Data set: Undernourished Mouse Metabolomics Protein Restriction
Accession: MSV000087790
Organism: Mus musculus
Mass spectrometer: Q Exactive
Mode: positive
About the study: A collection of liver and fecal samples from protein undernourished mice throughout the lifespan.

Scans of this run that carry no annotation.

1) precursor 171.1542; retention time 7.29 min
mz;Abundance %
171.154;100
72.046;88
89.073;85
83.088;29
55.056;18

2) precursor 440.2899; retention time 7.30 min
mz;Abundance %
299.266;100
62.062;27
57.072;20
71.088;11
95.088;9
268.271;9
81.072;7
379.235;7
422.277;7
85.104;7
155.015;5
69.072;5
83.088;4

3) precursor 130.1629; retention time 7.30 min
mz;Abundance %
130.163;100
87.006;51
88.115;43
74.099;14
78.001;12
113.967;10
57.072;9
74.026;5

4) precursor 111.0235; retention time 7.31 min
mz;Abundance %
88.007;100
97.012;48
70.067;13
87.007;7
93.047;5
79.001;4

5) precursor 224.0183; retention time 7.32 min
mz;Abundance %
93.073;100
113.967;93
165.059;64
141.963;58
159.974;57
79.056;38
121.068;36
91.057;28
72.939;25
58.067;25
131.978;23
56.944;22
97.971;18
200.978;16
60.083;15
155.979;14
119.052;11
177.962;10
95.052;7
90.950;7
118.946;6
137.968;5
182.990;5
53.040;5
156.986;4
102.951;4
74.955;4

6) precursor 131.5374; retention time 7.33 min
mz;Abundance %
88.007;100
86.099;75
97.012;50
115.967;19
79.001;9
69.072;4

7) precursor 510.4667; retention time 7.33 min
mz;Abundance %
189.132;100
149.100;90
411.375;34
69.072;9
175.116;8
174.109;7
121.105;6
151.080;6
203.149;6
353.403;5
95.088;5
189.928;5
89.089;5
190.230;5
94.047;5
104.995;4
118.010;4
56.032;4
92.008;4
55.056;4

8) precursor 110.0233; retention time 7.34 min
mz;Abundance %
87.006;100
78.001;13
96.012;6

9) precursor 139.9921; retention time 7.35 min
mz;Abundance %
116.975;100
58.067;37
57.937;26
83.063;9
70.067;7

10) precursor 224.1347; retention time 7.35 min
mz;Abundance %
224.134;100
93.073;72
113.967;63
159.974;40
165.059;36
141.963;35
121.068;23
79.056;22
91.057;16
72.939;16
97.971;13
58.067;13
131.978;12
56.944;11
200.978;11
155.979;10
60.083;9
119.052;6
95.052;6
177.962;5
105.048;4
114.951;3
90.950;3
73.067;3

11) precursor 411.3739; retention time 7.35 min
mz;Abundance %
149.100;100
189.133;79
175.117;17
411.372;16
174.109;13
93.072;9
121.105;8
203.149;7
69.072;6
81.072;6
95.088;5
105.073;4

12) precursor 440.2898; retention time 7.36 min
mz;Abundance %
299.266;100
62.062;25
57.072;24
71.088;14
268.271;11
95.088;9
85.104;8
379.235;6
81.072;5
422.279;5
155.015;4
109.104;4
69.072;4

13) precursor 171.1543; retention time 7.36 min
mz;Abundance %
72.046;100
171.154;98
89.073;81
83.088;30
55.056;21

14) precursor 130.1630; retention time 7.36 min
mz;Abundance %
130.163;100
87.006;59
88.115;39
113.967;14
78.001;13
74.099;10
57.072;9
86.009;4
96.012;4
74.026;4

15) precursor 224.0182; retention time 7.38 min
mz;Abundance %
93.073;100
113.967;89
159.974;61
141.963;56
165.059;53
121.068;34
79.056;31
91.057;29
58.067;24
72.939;21
97.972;18
56.944;17
155.979;16
200.978;15
131.978;15
119.052;12
60.083;12
177.961;7
95.052;6
90.950;6
73.067;5
137.968;4

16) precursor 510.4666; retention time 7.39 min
mz;Abundance %
189.133;100
149.100;76
411.374;39
429.384;15
203.149;12
95.088;9
175.117;8
69.072;6
384.854;5
174.109;5
259.884;5
423.757;4
271.146;4
81.073;4
89.095;4

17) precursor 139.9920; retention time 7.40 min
mz;Abundance %
116.975;100
58.067;39
57.937;30
83.063;14
69.072;6
70.067;5
98.965;5
96.930;4
55.031;4

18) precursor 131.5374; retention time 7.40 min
mz;Abundance %
88.007;100
86.099;77
97.012;43
115.968;17
79.001;7
116.975;5
69.072;5

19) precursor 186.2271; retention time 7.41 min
mz;Abundance %
186.227;100
118.971;42
119.979;34
130.163;15
116.955;15
117.963;9
115.957;9
134.966;8
57.072;8
163.969;7
162.972;7
100.970;7
59.942;7
116.975;6
60.940;6
117.972;5
133.969;4
100.960;4
132.961;4
75.938;4
74.099;4
101.968;3
116.963;3

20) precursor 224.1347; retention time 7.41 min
mz;Abundance %
224.134;100
93.073;79
113.967;70
159.974;47
165.059;39
141.963;38
121.068;24
79.056;24
72.939;18
91.057;18
56.944;17
58.067;16
97.972;15
131.978;13
155.979;12
200.978;10
119.052;9
60.083;8
95.052;4
90.950;3
96.940;3

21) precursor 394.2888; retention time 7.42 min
mz;Abundance %
81.072;100
95.088;65
122.031;54
93.072;37
121.105;32
69.072;32
109.105;31
107.088;29
149.137;26
123.120;23
67.056;21
79.056;20
55.056;15
135.120;14
83.088;13
76.024;11
105.073;11
133.105;9
119.089;8
163.153;7
205.202;6
105.004;6
97.104;6
137.137;6
153.834;6
203.186;6
57.072;6
95.133;5

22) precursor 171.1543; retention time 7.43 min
mz;Abundance %
72.046;100
171.154;88
89.073;85
83.088;29
55.056;18

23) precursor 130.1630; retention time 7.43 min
mz;Abundance %
130.163;100
88.115;47
87.006;47
74.098;13
78.001;13
113.967;11
57.072;8
74.026;5
96.012;3

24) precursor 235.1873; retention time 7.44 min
mz;Abundance %
86.099;100
235.190;19
57.072;10

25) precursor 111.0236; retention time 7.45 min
mz;Abundance %
88.007;100
97.012;39
70.067;22
87.007;8
93.047;7
79.001;7
83.063;4

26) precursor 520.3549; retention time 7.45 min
mz;Abundance %
104.110;100
184.079;93
86.099;57
520.353;33
125.003;28
60.083;14
502.344;9
71.075;7
81.072;5

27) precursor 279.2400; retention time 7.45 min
mz;Abundance %
81.072;100
67.056;89
95.088;84
219.063;81
149.028;75
201.052;60
279.240;33
109.104;25
123.120;17
173.056;13
137.136;11
93.072;10
107.088;10
55.056;10
57.072;8
79.056;8
69.072;7
243.216;7
173.138;5
83.088;5
121.104;5
187.154;5
133.105;4
117.073;4

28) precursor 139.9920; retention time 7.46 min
mz;Abundance %
116.975;100
58.067;38
57.937;26
83.063;14
55.031;5
98.964;5
70.067;4
69.072;4

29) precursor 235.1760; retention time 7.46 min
mz;Abundance %
86.099;100
235.176;29
57.072;11
179.112;7

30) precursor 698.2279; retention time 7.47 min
mz;Abundance %
109.031;100
621.176;84
179.039;82
681.199;77
155.038;61
169.054;56
197.050;51
165.023;44
137.027;31
561.153;22
589.146;18
127.042;17
81.036;16
483.124;14
391.093;14
502.140;13
53.040;11
135.047;11
639.188;10
603.165;8
419.089;8
571.139;8
151.043;8
141.058;8

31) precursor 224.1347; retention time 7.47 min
mz;Abundance %
224.134;100
93.072;71
113.967;70
159.974;41
165.059;39
141.963;35
121.068;25
79.056;21
91.057;21
56.944;17
72.939;16
97.971;15
58.067;14
131.978;13
200.978;10
155.979;9
60.083;9
119.052;7
177.962;6
95.052;4
103.057;4
137.968;4
156.987;4
96.940;3
73.067;3
114.951;3

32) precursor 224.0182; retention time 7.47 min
mz;Abundance %
93.072;100
113.967;94
159.974;67
141.963;59
165.059;49
121.068;35
79.056;30
72.939;28
91.057;26
56.944;24
97.972;22
131.978;22
58.067;17
200.978;15
155.979;14
60.083;13
119.053;10
90.950;6
177.961;6
95.052;5
156.987;4
130.970;4
114.951;4

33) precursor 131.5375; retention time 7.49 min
mz;Abundance %
88.007;100
86.099;70
97.012;44
115.968;18
79.001;7
116.975;6

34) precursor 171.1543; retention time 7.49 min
mz;Abundance %
72.046;100
171.154;93
89.073;85
83.088;31
55.056;23

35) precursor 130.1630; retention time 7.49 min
mz;Abundance %
130.163;100
87.007;68
88.115;43
78.001;22
113.967;17
74.098;10
57.072;9
74.026;4

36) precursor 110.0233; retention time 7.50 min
mz;Abundance %
87.006;100
78.001;22
96.012;7

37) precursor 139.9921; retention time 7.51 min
mz;Abundance %
116.975;100
58.067;40
57.937;29
83.063;20
69.072;7
72.083;5
54.949;5

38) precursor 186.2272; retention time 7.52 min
mz;Abundance %
186.227;100
118.971;45
119.978;38
130.163;22
116.955;21
115.957;18
57.072;12
100.970;11
117.963;11
134.966;10
163.970;9
59.942;8
133.969;7
141.988;6
145.959;5
132.961;5
74.099;5
116.976;4
116.962;4
114.959;4
60.940;4
75.937;4
83.088;4
76.006;3
115.968;3
97.939;3

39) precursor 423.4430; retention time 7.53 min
mz;Abundance %
84.083;100
423.442;94
58.067;60
123.120;40
81.072;20
284.303;5
406.417;5
95.088;5
57.072;5
350.351;4

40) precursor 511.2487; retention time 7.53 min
mz;Abundance %
511.248;100
189.133;30
149.100;23
393.219;12
452.232;10
411.372;10
379.202;8
190.136;8
378.195;7
175.116;6
412.376;5
451.223;4
203.149;4
392.209;3
69.071;2
